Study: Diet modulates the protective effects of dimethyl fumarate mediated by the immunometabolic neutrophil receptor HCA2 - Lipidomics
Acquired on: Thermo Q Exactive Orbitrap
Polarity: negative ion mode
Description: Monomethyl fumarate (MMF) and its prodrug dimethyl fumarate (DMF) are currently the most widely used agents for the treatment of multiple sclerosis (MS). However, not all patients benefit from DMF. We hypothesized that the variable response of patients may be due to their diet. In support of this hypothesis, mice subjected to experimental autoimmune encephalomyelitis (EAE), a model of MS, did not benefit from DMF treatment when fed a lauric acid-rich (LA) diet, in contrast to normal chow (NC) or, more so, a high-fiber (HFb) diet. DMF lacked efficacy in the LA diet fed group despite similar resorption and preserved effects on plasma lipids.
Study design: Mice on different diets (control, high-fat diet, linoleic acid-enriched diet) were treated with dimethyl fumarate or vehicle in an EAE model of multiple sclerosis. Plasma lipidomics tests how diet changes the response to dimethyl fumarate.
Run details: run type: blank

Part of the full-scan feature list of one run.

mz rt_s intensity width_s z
554.719 5 7.8e4 24 -
353.849 5 5.5e4 21 -
622.708 5 4.8e4 33 -
336.859 6 1.9e5 22 -
568.736 6 5.5e4 22 -
350.875 6 5.2e4 21 -
408.789 8 3.0e4 30 -
1455.844 13 5.0e4 40 -
1653.835 24 4.9e4 78 -
316.739 143 4.6e4 93 -
1547.878 144 4.1e4 177 -
588.898 230 3.3e4 16 -
361.163 231 5.1e4 19 1
621.156 231 4.3e4 26 1
325.184 232 1.5e5 86 -
638.147 232 7.7e4 37 1
1747.866 235 4.3e4 156 -
340.203 235 3.6e4 40 -
670.029 235 3.1e4 8 1
326.188 236 3.5e4 48 -
486.850 239 7.1e4 77 -
1568.970 239 4.1e4 105 -
1647.872 240 4.8e4 166 -
1447.886 240 3.1e4 43 -
582.810 242 4.0e4 109 -
1883.947 243 6.4e4 59 -
1167.996 243 4.2e4 60 -
1755.924 244 9.9e4 64 -
408.907 244 3.9e4 239 -
1283.974 244 3.1e4 53 -
339.200 245 1.4e5 65 -
1655.930 245 1.3e5 132 -
1855.806 247 3.5e4 27 -
650.798 248 3.5e4 60 -
1784.948 249 3.3e4 55 -
1357.945 251 3.7e4 58 -
568.204 251 2.9e4 75 -
1982.928 252 8.0e4 57 1
1655.829 252 4.4e4 55 -
1453.848 252 3.2e4 44 -
1583.956 255 1.5e5 80 -
1255.953 255 5.6e4 69 -
1653.835 255 5.1e4 55 -
1456.943 255 4.9e4 65 1
1756.926 255 4.9e4 63 1
632.781 255 3.8e4 61 -
1483.871 255 3.2e4 49 -
1599.947 255 2.9e4 36 -
1782.941 256 2.8e5 82 -
1333.970 256 1.6e5 66 -
1555.934 256 1.6e5 75 -
1483.962 256 1.0e5 68 -
1355.946 256 9.8e4 74 -
1383.969 256 7.4e4 52 1
398.234 256 5.1e4 8 -
1557.930 259 6.6e4 84 -
1279.999 259 3.5e4 29 -
1865.943 260 9.6e5 130 -
1682.948 260 4.0e5 70 1
1533.957 260 3.8e5 59 -
1482.960 260 3.3e5 59 -
1965.935 260 3.2e5 128 -
1382.965 260 2.1e5 57 -
1166.993 260 1.8e5 111 -
1882.934 260 1.6e5 72 -
1783.949 260 1.4e5 53 -
1855.922 260 5.3e4 62 -
1379.991 260 4.9e4 84 1
1182.980 260 4.4e4 31 -
2034.923 260 3.8e4 24 -
1535.962 260 3.6e4 51 -
686.753 260 3.4e4 27 -
1356.950 260 3.1e4 49 -
1481.874 260 2.9e4 55 -
1934.931 262 6.4e4 53 -
1553.841 262 3.8e4 45 -
1768.959 262 3.5e4 108 -
618.765 262 3.2e4 59 -
1583.862 262 3.0e4 28 -
1556.936 263 6.2e4 62 -
1656.932 263 5.9e4 41 1
966.003 263 5.7e4 82 1
1668.966 263 4.7e4 60 -
1555.835 263 4.5e4 30 -
476.776 263 4.1e4 59 -
1468.977 263 4.1e4 82 -
1105.961 263 4.0e4 25 -
1853.816 263 3.9e4 40 -
1781.854 263 3.7e4 38 -
1558.936 263 2.9e4 67 -
1733.944 264 3.9e5 66 -
1266.986 264 3.9e5 113 1
1367.982 264 1.5e5 111 -
1834.938 264 1.1e5 58 -
2065.927 264 7.9e4 108 -
1305.938 264 6.0e4 55 1
554.837 264 5.8e4 102 1
1479.985 264 5.8e4 105 -
462.879 264 5.1e4 153 -
1334.972 264 4.8e4 55 -
1681.864 264 4.4e4 43 -
1967.941 264 4.1e4 65 -
1683.855 264 4.0e4 46 -
754.077 264 3.7e4 7 1
1634.953 266 1.6e5 66 1
1282.972 266 1.2e5 51 -
441.203 266 1.1e5 8 1
1067.000 266 6.2e4 83 -
744.048 266 3.8e4 7 1
1699.944 266 3.6e4 68 -
700.768 266 3.5e4 27 -
1581.868 266 3.2e4 50 -
1881.849 266 3.2e4 43 -
514.285 268 3.3e5 119 1
1833.937 268 2.7e5 66 -
396.218 268 8.8e4 10 1
540.822 268 8.3e4 111 -
1205.951 268 4.9e4 91 -
1505.928 268 4.8e4 27 -
1753.825 268 4.4e4 53 -
1783.845 268 3.1e4 52 -
1480.988 268 3.0e4 55 -
1966.938 270 1.4e5 124 -
1534.961 270 1.3e5 56 -
1584.959 270 3.7e4 56 -
476.894 270 3.1e4 148 -
1665.958 272 3.1e6 135 1
1365.976 272 2.5e6 113 1
1765.951 272 2.0e6 135 1
1265.983 272 1.5e6 111 -
1466.973 272 1.1e6 119 1
1165.990 272 7.4e5 111 -
1633.950 272 4.5e5 64 -
1866.946 272 3.8e5 128 1
1433.964 272 2.9e5 55 1
1567.969 272 2.8e5 119 -
1065.996 272 2.6e5 111 -
1734.948 272 1.8e5 52 1
265.148 272 1.7e5 117 -
1933.929 272 1.6e5 55 -
1233.976 272 7.8e4 47 -
1579.978 272 6.8e4 84 1
2033.919 272 6.4e4 55 -
676.797 272 5.6e4 140 -
622.825 272 4.7e4 125 -
1755.818 272 3.6e4 53 -
1835.943 272 3.3e4 55 -
501.135 272 3.2e4 139 -
1405.933 274 5.3e4 71 1
2066.930 274 3.8e4 80 -
1779.966 274 3.6e4 99 -
1799.935 274 2.8e4 50 -
1679.974 275 5.6e4 102 -
326.903 275 3.0e4 100 -
608.809 278 6.6e4 119 -
690.813 278 4.2e4 146 -
665.356 293 3.2e4 89 -
1305.944 295 5.4e4 52 -
459.328 299 4.2e4 108 -
409.312 301 3.5e4 109 1
828.097 303 3.1e4 8 1
1405.937 306 4.6e4 44 1
530.867 316 5.1e4 291 -
680.858 321 4.1e4 243 -
690.776 325 6.7e4 8 1
694.769 327 4.8e4 8 -
394.891 347 6.6e4 274 -
544.882 347 3.5e4 315 -
847.090 350 3.0e4 9 1
572.855 351 3.0e4 314 -
734.830 354 3.7e4 269 -
666.842 355 5.1e4 283 -
612.870 371 4.2e4 285 -
598.855 382 6.7e4 320 -
618.479 389 6.8e4 24 1
923.108 404 2.9e4 10 1
640.843 443 3.0e4 453 -
679.566 513 4.7e4 29 1
1175.781 524 8.8e4 10 1
649.555 553 4.3e4 27 1
867.534 630 3.0e4 21 1
663.571 632 2.1e5 22 1
731.559 632 8.1e4 19 1
799.546 632 3.7e4 21 1
689.587 647 5.6e4 18 1
821.501 648 2.5e5 15 1
889.489 648 9.8e4 15 1
512.802 724 3.1e4 6 -
498.786 724 2.9e4 11 -
676.399 724 2.8e4 9 -
582.883 868 2.9e4 619 -
467.449 905 2.9e4 173 1
527.449 950 1.2e5 11 1
481.465 970 4.0e4 109 -
495.480 1014 3.8e4 148 -
648.367 1044 6.9e4 29 1
666.370 1044 3.8e4 14 1
509.496 1060 5.7e4 104 1
523.511 1094 4.4e4 135 -
537.527 1127 5.2e4 121 1
658.396 1142 4.6e4 46 -
648.367 1149 6.6e4 21 -
1126.897 1149 6.4e4 34 1
1164.958 1149 6.1e4 47 -
1108.895 1149 4.8e4 37 1
1098.866 1149 4.6e4 21 1
1157.931 1149 2.9e4 51 -
1136.927 1151 5.8e4 47 1
551.543 1160 4.6e4 134 -
780.879 1163 4.3e4 467 -
644.904 1167 3.2e4 400 -
766.863 1175 6.7e4 538 -
834.851 1180 5.2e4 630 -
676.398 1183 1.9e5 6 1
686.427 1183 1.2e5 6 1
704.429 1183 1.1e5 6 1
666.369 1183 7.5e4 6 1
732.461 1183 6.8e4 6 -
694.401 1183 5.4e4 6 -
715.461 1183 4.7e4 12 -
1156.930 1183 4.6e4 14 -
1193.992 1183 4.5e4 62 -
700.480 1183 3.8e4 14 -
696.398 1183 3.6e4 15 -
700.443 1183 2.9e4 27 -
690.450 1183 2.9e4 10 -
565.558 1186 5.1e4 122 1
562.900 1186 3.9e4 393 -
712.891 1187 4.3e4 466 -
630.888 1192 7.3e4 570 -
698.875 1200 8.3e4 546 -
624.427 1203 3.8e4 147 -
762.853 1205 3.2e4 189 -
1154.930 1206 5.2e4 30 1
675.545 1207 3.5e4 32 1
579.574 1209 4.9e4 101 -
652.459 1224 3.2e4 60 -
593.590 1229 7.1e4 61 1
1389.982 1237 3.0e4 18 1
704.430 1240 1.1e5 9 1
714.459 1240 9.4e4 9 1
1210.994 1240 6.7e4 17 1
1221.020 1240 6.2e4 11 1
1239.024 1240 6.1e4 24 1
1192.990 1240 6.0e4 9 1
694.401 1240 5.5e4 29 1
1249.051 1240 5.5e4 9 1
1277.085 1240 3.5e4 11 -
1182.961 1241 6.3e4 11 1
607.606 1244 5.8e4 65 1
1351.967 1245 3.0e4 26 1
1403.999 1249 3.0e4 19 1
1269.059 1253 3.3e4 42 -
621.622 1254 7.6e4 54 -
732.461 1256 9.1e4 26 1
722.433 1256 4.9e4 15 1
742.491 1257 5.7e4 26 1
683.660 1257 3.2e4 53 1
622.625 1259 3.4e4 67 -
636.641 1261 3.1e4 51 -
731.609 1267 2.8e4 58 1
635.637 1268 6.2e4 64 -
293.176 1268 5.6e4 324 -
650.657 1268 4.1e4 48 -
711.691 1268 3.4e4 58 -
759.640 1268 3.4e4 57 -
311.169 1273 8.4e4 708 -
649.653 1273 7.8e4 51 -
824.822 1273 3.5e4 292 -
677.685 1280 6.8e4 70 -
663.669 1284 5.8e4 65 1
691.700 1288 4.7e4 73 -
678.688 1288 3.4e4 60 -
854.809 1288 2.9e4 255 -
760.493 1289 5.4e4 22 1
770.522 1289 3.6e4 26 1
750.464 1289 3.4e4 14 -
339.201 1299 8.3e4 684 -
719.732 1299 3.4e4 79 -
361.164 1300 2.1e5 980 -
325.185 1300 1.4e5 985 -
429.151 1300 5.9e4 593 -
568.842 1300 5.8e4 201 -
311.202 1300 3.7e4 377 -
733.748 1300 3.7e4 87 1
378.154 1302 4.6e4 141 -
362.168 1304 4.1e4 351 -
595.861 1304 3.7e4 375 -
1165.995 1306 6.5e4 647 -
705.716 1309 5.1e4 77 1
663.850 1309 3.9e4 270 -
500.854 1309 3.7e4 172 -
704.819 1310 5.7e4 266 -
636.831 1310 5.5e4 224 -
351.136 1310 3.3e4 114 -
326.188 1313 3.3e4 242 -
778.495 1316 3.4e4 44 1
761.779 1317 2.9e4 105 -
788.525 1324 5.5e4 28 -
1295.088 1324 5.1e4 38 -
1323.119 1324 4.5e4 60 1
1267.055 1324 4.4e4 31 1
1379.182 1324 4.0e4 43 1
1297.089 1324 3.6e4 39 1
816.556 1325 1.2e5 15 1
806.527 1325 6.3e4 19 1
826.585 1325 6.0e4 28 1
1408.217 1325 4.9e4 30 -
1437.249 1325 4.0e4 50 -
497.139 1328 7.3e4 768 -
565.127 1335 7.6e4 993 -
459.328 1335 6.3e4 394 -
1325.121 1338 4.4e4 52 1
1296.092 1338 4.2e4 58 -
1465.278 1338 4.1e4 43 1
1491.307 1338 3.0e4 67 -
844.587 1339 7.8e4 24 1
854.616 1339 5.5e4 30 1
834.559 1339 4.7e4 16 1
1352.154 1339 4.4e4 91 -
1305.115 1339 4.0e4 36 -
1333.146 1339 3.5e4 35 -
862.590 1339 3.3e4 38 -
872.619 1356 6.7e4 34 1
1351.150 1356 4.6e4 20 -
1353.152 1356 4.1e4 57 -
882.647 1356 3.9e4 32 1
1519.340 1356 3.3e4 31 -
678.396 1356 3.0e4 21 -
705.433 1356 2.9e4 32 -
864.588 1356 2.8e4 63 1
1334.148 1357 4.0e4 44 -
731.837 1362 3.7e4 242 -
728.861 1365 1.1e5 1061 -
1097.976 1365 3.9e4 155 -
578.870 1368 2.5e5 1118 -
772.806 1368 5.2e4 347 -
442.895 1368 4.2e4 328 -
840.794 1375 4.4e4 235 -
1362.178 1377 3.7e4 47 -
1463.273 1382 3.6e4 55 -
1361.175 1382 3.2e4 103 -
1529.363 1382 2.8e4 23 -
1418.243 1384 3.9e4 89 -
510.882 1385 1.8e5 1112 -
580.868 1385 8.8e4 933 -
512.879 1385 6.0e4 714 -
908.782 1385 4.3e4 315 -
916.854 1385 3.4e4 226 -
935.799 1385 2.9e4 350 -
990.783 1385 2.9e4 277 -
1407.211 1388 5.2e4 61 -
1436.248 1388 4.6e4 63 -
1381.181 1388 3.5e4 94 -
929.684 1388 3.1e4 48 -
890.621 1388 3.0e4 68 -
1112.741 1388 2.9e4 10 -
900.650 1390 5.1e4 39 1
1389.206 1390 4.4e4 56 -
910.678 1390 4.0e4 29 -
592.886 1391 9.9e4 1069 -
1069.944 1391 3.5e4 111 -
1417.240 1395 4.0e4 145 -
1501.332 1402 2.9e4 138 -
1445.270 1403 3.3e4 117 -
1530.366 1403 3.1e4 70 -
799.824 1407 3.2e4 258 -
1390.210 1410 5.5e4 46 -
928.681 1410 4.4e4 52 -
984.743 1410 3.9e4 35 1
956.712 1410 3.9e4 95 1
938.709 1410 3.1e4 55 1
918.652 1410 2.9e4 42 -
1435.245 1411 3.9e4 198 -
537.902 1412 8.5e4 1141 -
866.836 1412 4.3e4 292 -
673.877 1414 9.3e4 1077 -
1098.979 1414 3.4e4 166 1
919.813 1419 3.1e4 220 -
524.898 1423 5.9e4 798 -
1126.007 1423 5.7e4 109 -
902.839 1426 4.9e4 505 -
960.800 1427 3.1e4 248 -
796.849 1429 1.1e5 1016 -
648.856 1429 8.8e4 721 -
922.796 1429 4.5e4 55 -
1492.309 1429 3.5e4 203 -
633.115 1433 7.6e4 891 -
976.767 1434 4.1e4 160 -
1038.816 1435 3.3e4 273 1
687.893 1437 4.5e4 210 -
1446.273 1437 3.7e4 92 -
966.740 1437 3.7e4 106 -
964.826 1438 3.4e4 119 -
714.846 1440 2.4e5 1047 -
1136.787 1440 6.3e4 686 -
755.881 1445 4.6e4 798 -
1464.277 1445 4.3e4 33 -
1409.214 1445 3.4e4 53 -
1548.366 1445 3.4e4 46 -
